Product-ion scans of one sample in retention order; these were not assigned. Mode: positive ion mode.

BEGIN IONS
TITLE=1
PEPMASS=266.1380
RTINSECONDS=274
136.0769 6
140.0715 5
162.1277 86
163.1308 7
190.1229 11
202.1605 7
220.1696 100
221.1695 8
221.1801 7
248.1653 14
END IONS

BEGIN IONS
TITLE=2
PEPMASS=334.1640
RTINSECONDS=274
74.0234 24
135.0807 100
135.0924 17
156.1008 88
157.1035 12
179.1042 32
179.1152 42
188.1069 52
206.1176 13
234.1220 19
END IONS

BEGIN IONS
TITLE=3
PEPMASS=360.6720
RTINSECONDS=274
72.0822 9
84.0814 15
91.0549 10
93.0706 9
118.0656 36
130.0865 9
135.0688 7
146.0604 100
149.0970 38
220.1717 11
END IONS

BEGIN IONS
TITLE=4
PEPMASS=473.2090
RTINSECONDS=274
84.0797 5
100.1125 10
107.0493 30
118.0668 11
130.0868 8
146.0605 100
147.0623 5
147.1111 7
173.0884 6
173.0985 6
END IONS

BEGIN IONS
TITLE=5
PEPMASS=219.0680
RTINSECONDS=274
105.0745 6
107.0736 5
146.0963 15
147.1042 38
162.1282 100
END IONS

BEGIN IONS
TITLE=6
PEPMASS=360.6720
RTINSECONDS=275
72.0811 11
84.0815 16
91.0547 12
93.0702 9
118.0652 33
130.0864 10
146.0599 100
147.0639 8
149.0963 43
220.1693 10
END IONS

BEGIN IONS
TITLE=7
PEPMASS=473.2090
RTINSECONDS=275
100.1154 5
107.0502 13
118.0658 10
129.1059 6
130.0869 8
146.0599 100
147.1117 8
173.0935 12
271.0984 4
292.1643 5
END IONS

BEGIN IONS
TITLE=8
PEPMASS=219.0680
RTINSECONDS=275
107.0721 8
120.0816 10
132.0837 6
146.0968 20
147.1040 39
162.1281 100
201.0468 5
END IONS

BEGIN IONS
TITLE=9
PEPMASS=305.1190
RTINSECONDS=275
91.0541 17
103.0554 12
105.0702 23
112.1128 17
120.0813 100
132.0826 17
133.1027 17
136.0759 18
180.1426 14
203.0811 18
END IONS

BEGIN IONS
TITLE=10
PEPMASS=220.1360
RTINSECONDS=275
91.0569 12
103.0514 11
119.0834 13
120.0786 30
147.1046 36
162.1278 100
163.1342 17
175.1152 11
185.0705 22
220.1357 15
END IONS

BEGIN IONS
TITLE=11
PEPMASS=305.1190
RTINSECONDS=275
91.0554 24
103.0558 16
105.0715 25
118.0677 14
120.0807 100
130.0663 11
132.0814 22
133.1018 12
136.0795 12
203.0779 10
END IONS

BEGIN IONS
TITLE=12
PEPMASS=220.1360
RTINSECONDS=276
72.0804 21
103.0545 21
107.0726 24
118.0655 24
130.0809 23
132.0761 20
146.0987 28
147.1068 19
162.1254 34
162.1317 100
END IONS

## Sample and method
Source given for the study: cover crops
Preparation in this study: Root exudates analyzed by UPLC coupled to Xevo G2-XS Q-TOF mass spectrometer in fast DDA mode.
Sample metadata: material: root exudate
Study: CoverCrop RootExudates LCMS/MS DDA
Accession: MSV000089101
